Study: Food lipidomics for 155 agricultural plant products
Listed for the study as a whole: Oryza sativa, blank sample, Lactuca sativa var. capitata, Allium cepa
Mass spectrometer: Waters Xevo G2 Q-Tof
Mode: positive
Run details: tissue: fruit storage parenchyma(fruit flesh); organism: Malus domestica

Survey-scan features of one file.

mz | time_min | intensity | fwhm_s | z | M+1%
156.139 | 12.31 | 3.0e2 | 4 | - | -
155.116 | 12.31 | 4.2e2 | 5 | - | -
248.164 | 12.31 | 2.4e2 | 2 | - | -
209.085 | 12.31 | 2.4e2 | 3 | - | -
450.357 | 12.32 | 3.1e2 | 3 | - | -
183.151 | 12.34 | 4.3e2 | 6 | - | -
413.279 | 12.34 | 2.1e2 | 2 | - | -
139.120 | 12.35 | 2.6e2 | 1 | - | -
338.346 | 12.35 | 3.9e2 | 3 | - | -
207.161 | 12.35 | 2.1e2 | 1 | - | -
125.108 | 12.36 | 6.1e2 | 3 | - | -
129.104 | 12.36 | 5.7e2 | 2 | - | -
111.091 | 12.36 | 5.6e2 | 2 | - | -
241.201 | 12.36 | 2.6e2 | 4 | - | -
156.138 | 12.37 | 3.9e2 | 2 | - | -
207.159 | 12.37 | 2.5e2 | 2 | - | -
392.286 | 12.37 | 4.5e2 | 3 | - | -
167.036 | 12.38 | 6.0e2 | 4 | - | -
450.358 | 12.38 | 3.3e2 | 3 | - | -
156.135 | 12.38 | 2.1e2 | 2 | - | -
190.955 | 12.38 | 7.3e2 | 2 | - | -
183.153 | 12.38 | 5.3e2 | 2 | - | -
403.232 | 12.39 | 2.2e2 | 1 | - | -
139.124 | 12.39 | 5.6e2 | 3 | - | -
427.379 | 12.39 | 4.4e2 | 4 | - | -
139.086 | 12.39 | 3.7e2 | 2 | - | -
301.213 | 12.39 | 3.3e2 | 3 | - | -
203.124 | 12.40 | 3.2e2 | 3 | - | -
147.929 | 12.41 | 7.0e2 | 2 | - | -
207.164 | 12.41 | 3.3e2 | 3 | - | -
183.148 | 12.41 | 6.1e2 | 6 | - | -
151.127 | 12.41 | 3.2e2 | 3 | - | -
207.152 | 12.41 | 2.4e2 | 3 | - | -
149.925 | 12.42 | 7.4e2 | 2 | - | -
199.168 | 12.42 | 2.1e2 | 3 | - | -
428.370 | 12.42 | 3.5e2 | 2 | - | -
1365.299 | 12.43 | 2.4e2 | 2 | - | -
155.116 | 12.43 | 7.1e2 | 2 | - | -
114.091 | 12.43 | 4.4e2 | 2 | - | -
158.152 | 12.44 | 2.1e2 | 1 | - | -
301.211 | 12.44 | 4.0e2 | 2 | - | -
199.173 | 12.44 | 2.1e2 | 2 | - | -
392.291 | 12.45 | 3.8e2 | 4 | - | -
279.161 | 12.45 | 3.5e2 | 3 | - | -
167.032 | 12.46 | 4.9e2 | 3 | - | -
111.094 | 12.46 | 3.1e2 | 3 | - | -
450.343 | 12.46 | 2.1e2 | 2 | - | -
427.379 | 12.47 | 4.2e2 | 2 | - | -
301.218 | 12.47 | 3.7e2 | 2 | - | -
137.107 | 12.47 | 2.9e2 | 6 | - | -
207.139 | 12.47 | 2.1e2 | 4 | - | -
128.108 | 12.48 | 6.0e2 | 9 | - | -
338.337 | 12.48 | 2.3e2 | 1 | - | -
114.090 | 12.49 | 2.4e2 | 3 | - | -
279.166 | 12.49 | 2.7e2 | 3 | - | -
173.080 | 12.49 | 2.2e2 | 2 | - | -
301.218 | 12.51 | 4.1e2 | 2 | - | -
171.151 | 12.52 | 5.6e2 | 8 | - | -
139.122 | 12.52 | 3.9e2 | 2 | - | -
111.089 | 12.52 | 3.0e2 | 2 | - | -
137.110 | 12.52 | 2.6e2 | 2 | - | -
114.093 | 12.52 | 2.1e2 | 5 | - | -
188.961 | 12.52 | 6.7e2 | 3 | - | -
151.124 | 12.52 | 3.5e2 | 3 | - | -
129.104 | 12.53 | 5.6e2 | 5 | - | -
125.110 | 12.53 | 3.4e2 | 2 | - | -
167.038 | 12.54 | 2.7e2 | 2 | - | -
714.523 | 12.54 | 2.2e2 | 1 | - | -
450.354 | 12.55 | 3.8e2 | 1 | - | -
142.126 | 12.55 | 2.9e2 | 4 | - | -
125.106 | 12.55 | 7.2e2 | 4 | - | -
209.083 | 12.55 | 3.1e2 | 2 | - | -
167.032 | 12.55 | 2.9e2 | 2 | - | -
118.084 | 12.56 | 4.0e2 | 2 | - | -
155.116 | 12.56 | 3.7e2 | 3 | - | -
156.116 | 12.56 | 3.3e2 | 2 | - | -
207.162 | 12.56 | 3.2e2 | 3 | - | -
199.171 | 12.57 | 2.9e2 | 6 | - | -
111.092 | 12.58 | 3.0e2 | 2 | - | -
279.160 | 12.58 | 4.7e2 | 1 | - | -
241.203 | 12.58 | 2.4e2 | 1 | - | -
125.108 | 12.58 | 3.5e2 | 3 | - | -
139.120 | 12.58 | 3.1e2 | 3 | - | -
158.154 | 12.58 | 2.6e2 | 1 | - | -
137.111 | 12.58 | 2.6e2 | 2 | - | -
114.090 | 12.58 | 2.2e2 | 2 | - | -
137.103 | 12.59 | 2.3e2 | 2 | - | -
199.164 | 12.59 | 2.1e2 | 3 | - | -
128.106 | 12.59 | 4.3e2 | 3 | - | -
151.124 | 12.59 | 3.5e2 | 3 | - | -
427.380 | 12.59 | 3.4e2 | 4 | - | -
139.124 | 12.60 | 5.7e2 | 3 | - | -
338.341 | 12.60 | 2.2e2 | 5 | - | -
149.027 | 12.61 | 4.2e2 | 2 | - | -
301.215 | 12.61 | 2.7e2 | 2 | - | -
156.138 | 12.61 | 2.4e2 | 6 | - | -
111.094 | 12.62 | 3.8e2 | 2 | - | -
688.487 | 12.62 | 2.3e2 | 3 | - | -
149.023 | 12.63 | 6.4e2 | 2 | - | -
251.184 | 12.63 | 2.5e2 | 1 | - | -
190.956 | 12.63 | 6.1e2 | 5 | - | -
129.110 | 12.63 | 3.6e2 | 1 | - | -
782.549 | 12.63 | 2.6e2 | 3 | - | -
207.149 | 12.64 | 4.1e2 | 2 | - | -
114.092 | 12.64 | 3.0e2 | 3 | - | -
714.510 | 12.64 | 2.2e2 | 3 | - | -
167.036 | 12.64 | 3.4e2 | 2 | - | -
118.087 | 12.64 | 3.2e2 | 1 | - | -
207.160 | 12.65 | 3.8e2 | 1 | - | -
219.177 | 12.65 | 3.2e2 | 2 | - | -
142.121 | 12.65 | 2.8e2 | 2 | - | -
450.350 | 12.65 | 2.6e2 | 2 | - | -
171.128 | 12.65 | 2.4e2 | 1 | - | -
392.279 | 12.65 | 2.4e2 | 3 | - | -
427.380 | 12.65 | 2.3e2 | 2 | - | -
155.113 | 12.65 | 3.1e2 | 3 | - | -
156.143 | 12.65 | 2.5e2 | 4 | - | -
147.931 | 12.66 | 7.6e2 | 4 | - | -
171.151 | 12.67 | 6.8e2 | 3 | - | -
111.091 | 12.67 | 2.7e2 | 3 | - | -
158.152 | 12.67 | 4.4e2 | 2 | - | -
198.156 | 12.68 | 2.5e2 | 1 | - | -
146.119 | 12.69 | 2.2e2 | 2 | - | -
251.187 | 12.69 | 2.2e2 | 4 | - | -
199.168 | 12.69 | 4.8e2 | 2 | - | -
139.123 | 12.69 | 4.0e2 | 7 | - | -
183.156 | 12.69 | 2.9e2 | 1 | - | -
371.317 | 12.70 | 5.4e2 | 2 | - | -
207.162 | 12.70 | 4.6e2 | 2 | - | -
111.093 | 12.70 | 2.8e2 | 2 | - | -
167.032 | 12.71 | 2.1e2 | 4 | - | -
171.137 | 12.72 | 3.7e2 | 1 | - | -
128.106 | 12.72 | 3.2e2 | 4 | - | -
129.104 | 12.72 | 4.2e2 | 5 | - | -
392.285 | 12.72 | 2.8e2 | 3 | - | -
118.085 | 12.72 | 2.2e2 | 3 | - | -
125.106 | 12.74 | 4.3e2 | 3 | - | -
155.116 | 12.74 | 2.8e2 | 2 | - | -
128.109 | 12.74 | 4.4e2 | 7 | - | -
301.219 | 12.74 | 3.0e2 | 3 | - | -
125.109 | 12.75 | 5.6e2 | 6 | - | -
111.098 | 12.75 | 2.0e2 | 2 | - | -
207.161 | 12.76 | 2.4e2 | 3 | - | -
693.445 | 12.76 | 2.3e2 | 1 | - | -
201.110 | 12.76 | 3.1e2 | 1 | - | -
183.148 | 12.77 | 3.5e2 | 4 | - | -
171.150 | 12.77 | 5.4e2 | 6 | - | -
149.024 | 12.77 | 5.9e2 | 3 | - | -
169.130 | 12.77 | 4.2e2 | 3 | - | -
111.094 | 12.77 | 2.5e2 | 1 | - | -
690.501 | 12.78 | 3.3e2 | 3 | - | -
129.107 | 12.79 | 3.0e2 | 3 | - | -
114.093 | 12.79 | 3.3e2 | 4 | - | -
199.170 | 12.80 | 2.4e2 | 4 | - | -
151.118 | 12.80 | 3.4e2 | 2 | - | -
185.158 | 12.81 | 2.7e2 | 2 | - | -
215.035 | 12.81 | 2.4e2 | 2 | - | -
710.475 | 12.81 | 2.3e2 | 4 | - | -
155.123 | 12.81 | 2.2e2 | 2 | - | -
714.504 | 12.81 | 2.2e2 | 3 | - | -
279.160 | 12.82 | 2.8e2 | 1 | - | -
171.147 | 12.83 | 4.9e2 | 2 | - | -
169.132 | 12.85 | 6.0e2 | 3 | - | -
151.125 | 12.85 | 2.1e2 | 4 | - | -
199.001 | 12.86 | 2.8e2 | 2 | - | -
688.490 | 12.86 | 2.2e2 | 4 | - | -
155.115 | 12.87 | 2.7e2 | 2 | - | -
169.136 | 12.88 | 5.9e2 | 9 | - | -
151.123 | 12.88 | 3.3e2 | 2 | - | -
391.284 | 12.88 | 2.8e2 | 2 | - | -
129.105 | 12.89 | 3.9e2 | 4 | - | -
183.150 | 12.89 | 3.0e2 | 3 | - | -
156.147 | 12.89 | 2.9e2 | 2 | - | -
190.961 | 12.90 | 5.8e2 | 1 | - | -
125.108 | 12.90 | 3.1e2 | 2 | - | -
207.156 | 12.91 | 2.9e2 | 2 | - | -
129.106 | 12.91 | 3.6e2 | 1 | - | -
710.460 | 12.92 | 2.1e2 | 2 | - | -
111.093 | 12.92 | 2.3e2 | 3 | - | -
142.121 | 12.93 | 2.4e2 | 2 | - | -
171.145 | 12.93 | 5.0e2 | 4 | - | -
114.094 | 12.93 | 2.3e2 | 1 | - | -
146.118 | 12.94 | 2.1e2 | 1 | - | -
200.061 | 12.95 | 4.0e2 | 2 | - | -
128.108 | 12.96 | 3.5e2 | 5 | - | -
129.103 | 12.96 | 2.9e2 | 4 | - | -
183.153 | 12.96 | 2.7e2 | 3 | - | -
171.140 | 12.97 | 5.2e2 | 2 | - | -
186.046 | 12.97 | 2.1e2 | 1 | - | -
171.151 | 12.99 | 6.5e2 | 5 | - | -
188.961 | 13.00 | 5.9e2 | 3 | - | -
200.061 | 13.01 | 2.7e2 | 5 | - | -
139.123 | 13.01 | 2.2e2 | 3 | - | -
169.128 | 13.02 | 2.8e2 | 2 | - | -
171.154 | 13.03 | 3.7e2 | 1 | - | -
140.001 | 13.03 | 2.2e2 | 3 | - | -
207.160 | 13.04 | 2.5e2 | 3 | - | -
169.134 | 13.04 | 4.3e2 | 3 | - | -
186.042 | 13.05 | 2.9e2 | 2 | - | -
170.127 | 13.06 | 5.3e2 | 3 | - | -
